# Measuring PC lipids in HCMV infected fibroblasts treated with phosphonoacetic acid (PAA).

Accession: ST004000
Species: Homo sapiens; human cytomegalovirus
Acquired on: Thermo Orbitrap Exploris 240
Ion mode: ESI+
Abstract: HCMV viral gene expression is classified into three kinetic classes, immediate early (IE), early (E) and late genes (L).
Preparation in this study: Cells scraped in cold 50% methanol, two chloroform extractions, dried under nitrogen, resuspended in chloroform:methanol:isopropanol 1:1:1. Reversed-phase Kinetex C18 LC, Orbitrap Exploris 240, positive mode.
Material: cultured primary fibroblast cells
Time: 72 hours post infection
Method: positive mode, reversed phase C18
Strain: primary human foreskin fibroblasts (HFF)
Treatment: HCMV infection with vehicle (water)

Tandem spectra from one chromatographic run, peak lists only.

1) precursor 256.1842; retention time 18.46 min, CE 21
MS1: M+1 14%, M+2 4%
<pre>
125.1072[1]
174.1061[1]
194.0093[4]
256.1841[100]
</pre>

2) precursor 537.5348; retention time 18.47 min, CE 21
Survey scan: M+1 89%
<pre>
281.2954[29]
282.2791[45]
299.3059[48]
537.5353[100]
</pre>

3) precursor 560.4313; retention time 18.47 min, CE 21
<pre>
100.1283[42]
117.9707[40]
142.1296[38]
146.0952[38]
170.1540[100]
189.0364[40]
252.8765[40]
280.0069[34]
282.2704[40]
358.3417[38]
463.9348[39]
484.6741[46]
501.6711[37]
517.7123[36]
537.9770[42]
</pre>

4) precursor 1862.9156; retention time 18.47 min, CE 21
<pre>
182.5396[100]
232.5482[79]
350.2887[86]
429.2539[93]
1469.3090[90]
</pre>

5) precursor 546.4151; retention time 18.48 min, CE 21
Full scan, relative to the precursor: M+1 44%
<pre>
78.0000[28]
156.1382[100]
159.0560[36]
160.0824[31]
229.0805[38]
234.1691[28]
382.1378[43]
</pre>

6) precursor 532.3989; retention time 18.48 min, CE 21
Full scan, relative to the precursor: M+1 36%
<pre>
73.8905[21]
142.1226[100]
227.2130[22]
279.0500[22]
310.8904[20]
344.1095[20]
409.3173[20]
</pre>

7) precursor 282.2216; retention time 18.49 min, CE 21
<pre>
202.8725[5]
240.1692[5]
282.2217[100]
</pre>

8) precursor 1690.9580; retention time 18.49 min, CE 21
<pre>
189.4508[93]
196.1994[77]
238.4141[79]
583.9355[84]
599.3127[82]
699.3925[100]
782.8040[84]
945.4222[97]
980.9449[85]
1479.9426[91]
1516.8479[85]
</pre>

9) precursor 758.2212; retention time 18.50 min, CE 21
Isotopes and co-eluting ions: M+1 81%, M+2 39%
<pre>
149.0446[6]
167.0547[3]
184.0732[3]
206.0735[3]
221.0844[8]
225.0431[8]
239.0941[4]
281.0509[13]
294.2652[3]
299.0611[25]
303.7459[3]
341.0187[9]
355.0700[11]
359.0290[12]
415.0363[11]
429.0902[14]
458.9006[3]
503.1053[14]
702.3869[3]
758.2214[100]
</pre>

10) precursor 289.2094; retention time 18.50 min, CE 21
<pre>
88.1120[100]
89.0260[11]
95.0591[11]
98.8780[13]
115.8558[11]
130.8527[11]
167.8909[10]
171.0146[11]
207.0986[10]
</pre>

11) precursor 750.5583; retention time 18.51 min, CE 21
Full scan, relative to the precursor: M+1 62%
<pre>
88.1120[100]
750.5582[62]
</pre>

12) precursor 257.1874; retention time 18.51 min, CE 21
<pre>
63.0183[1]
195.0127[4]
196.0048[2]
220.7830[1]
245.8537[1]
257.1875[100]
</pre>

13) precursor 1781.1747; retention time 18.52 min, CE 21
<pre>
190.4325[70]
202.0896[100]
227.7536[80]
348.9736[64]
682.9875[82]
1200.2399[80]
1216.1075[73]
</pre>

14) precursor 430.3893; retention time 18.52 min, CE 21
<pre>
60.0809[13]
62.9807[8]
64.9774[16]
95.9646[7]
98.9842[11]
127.0345[7]
144.8271[8]
145.0652[7]
158.9639[100]
217.9500[8]
360.0293[10]
430.3871[15]
</pre>

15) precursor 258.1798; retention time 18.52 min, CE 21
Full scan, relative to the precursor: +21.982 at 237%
<pre>
57.0022[4]
72.8941[3]
175.7993[4]
196.0049[13]
227.2217[3]
258.1787[100]
</pre>

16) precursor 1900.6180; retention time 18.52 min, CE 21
<pre>
313.1265[91]
466.3183[100]
938.1429[97]
</pre>

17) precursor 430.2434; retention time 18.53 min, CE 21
<pre>
56.9833[8]
60.0809[23]
158.9640[100]
360.0292[11]
430.2436[87]
</pre>

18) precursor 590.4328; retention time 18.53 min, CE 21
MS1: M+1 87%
<pre>
94.0428[15]
102.1277[100]
206.2560[17]
226.8151[13]
274.9836[15]
297.2271[14]
358.9064[14]
590.4301[38]
</pre>

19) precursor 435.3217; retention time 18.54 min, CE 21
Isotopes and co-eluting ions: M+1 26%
<pre>
98.9845[38]
134.1465[29]
242.2497[30]
253.9655[31]
257.1048[28]
305.8539[33]
435.3243[100]
</pre>

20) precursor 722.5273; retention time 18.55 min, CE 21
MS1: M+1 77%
<pre>
88.9186[2]
177.9866[3]
370.1318[2]
390.0372[3]
391.3882[3]
469.2113[2]
495.2657[8]
522.1422[3]
551.3272[23]
607.3916[29]
663.4541[35]
664.4532[3]
722.5266[100]
</pre>

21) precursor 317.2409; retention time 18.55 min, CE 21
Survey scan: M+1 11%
<pre>
51.0818[9]
98.9325[10]
102.1277[100]
136.0917[9]
136.1063[8]
</pre>

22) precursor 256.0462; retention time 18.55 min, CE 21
<pre>
88.0758[7]
125.1073[7]
157.0799[6]
194.0092[60]
256.0459[100]
</pre>

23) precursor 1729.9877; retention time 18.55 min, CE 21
<pre>
197.9009[100]
214.5341[74]
1243.7054[94]
</pre>

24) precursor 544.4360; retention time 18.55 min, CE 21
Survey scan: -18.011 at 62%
<pre>
65.0482[49]
136.9022[55]
160.8660[43]
174.1950[45]
224.0206[56]
227.0837[100]
339.9557[50]
362.6560[45]
370.1743[48]
464.5544[47]
</pre>

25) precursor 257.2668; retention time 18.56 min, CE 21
<pre>
53.0004[1]
58.0244[1]
99.9722[1]
169.0478[1]
179.0932[1]
195.0127[1]
257.2668[100]
</pre>

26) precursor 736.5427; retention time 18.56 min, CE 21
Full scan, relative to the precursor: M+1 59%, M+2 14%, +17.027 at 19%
<pre>
410.1758[4]
416.4685[3]
495.2664[7]
551.3300[8]
607.3921[12]
663.4534[12]
736.5423[100]
</pre>

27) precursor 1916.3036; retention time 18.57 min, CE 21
<pre>
187.3579[80]
214.9554[78]
236.2281[87]
527.1816[87]
638.3536[74]
1131.7549[95]
1528.1028[100]
</pre>

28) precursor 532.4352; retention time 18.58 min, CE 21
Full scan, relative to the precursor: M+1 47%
<pre>
63.9355[30]
69.9372[30]
142.1226[100]
161.9423[28]
192.9038[29]
279.9118[27]
282.8244[30]
440.3403[31]
</pre>

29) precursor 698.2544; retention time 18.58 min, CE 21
<pre>
74.9006[16]
89.0182[15]
102.1277[36]
115.8684[17]
139.8626[17]
196.1036[15]
218.9345[17]
221.0854[21]
239.0946[31]
295.1021[37]
299.0620[17]
334.7952[16]
369.1220[30]
384.3803[18]
556.2292[19]
663.5710[16]
698.2542[100]
</pre>

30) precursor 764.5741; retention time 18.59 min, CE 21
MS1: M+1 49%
<pre>
102.1276[100]
764.5738[38]
</pre>

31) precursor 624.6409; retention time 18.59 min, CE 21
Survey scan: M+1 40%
<pre>
70.9859[6]
88.1121[100]
96.9046[6]
103.8972[5]
107.9180[5]
124.0564[6]
149.9900[6]
221.0844[9]
295.1039[9]
381.1589[6]
430.6526[6]
565.5645[14]
624.6359[50]
</pre>

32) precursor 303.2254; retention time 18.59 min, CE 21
<pre>
63.9925[8]
88.1122[12]
89.0695[9]
102.1276[100]
</pre>

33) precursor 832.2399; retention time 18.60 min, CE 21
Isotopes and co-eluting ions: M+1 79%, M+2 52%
<pre>
143.0596[6]
144.0495[5]
149.0449[11]
180.9207[5]
239.0947[14]
245.3091[6]
281.0516[9]
299.0615[19]
304.0647[5]
355.0696[68]
359.0292[10]
415.0363[7]
832.2380[100]
</pre>

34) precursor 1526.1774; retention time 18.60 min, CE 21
<pre>
195.7448[89]
357.5829[92]
370.2648[93]
648.6516[86]
1205.3290[100]
</pre>

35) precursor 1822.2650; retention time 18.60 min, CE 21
<pre>
176.9154[75]
292.7350[74]
524.3735[91]
577.9492[77]
631.1524[88]
673.4293[95]
1449.0187[100]
</pre>

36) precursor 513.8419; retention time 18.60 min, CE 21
<pre>
146.0032[64]
219.0250[63]
224.9404[62]
230.7889[73]
408.7866[100]
455.3735[67]
471.7953[89]
</pre>

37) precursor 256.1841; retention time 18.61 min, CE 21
<pre>
125.1073[1]
157.0790[1]
194.0091[4]
256.1840[100]
</pre>

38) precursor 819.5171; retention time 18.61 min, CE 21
<pre>
100.0065[49]
156.1385[64]
156.1747[100]
220.8445[49]
238.0997[66]
615.3660[51]
659.7543[57]
</pre>

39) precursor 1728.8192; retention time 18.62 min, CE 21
<pre>
155.7438[92]
299.2833[90]
308.7040[86]
677.3632[88]
1215.9243[84]
1426.7865[100]
</pre>

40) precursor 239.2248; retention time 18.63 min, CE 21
<pre>
52.9940[9]
102.1277[100]
197.9283[9]
</pre>
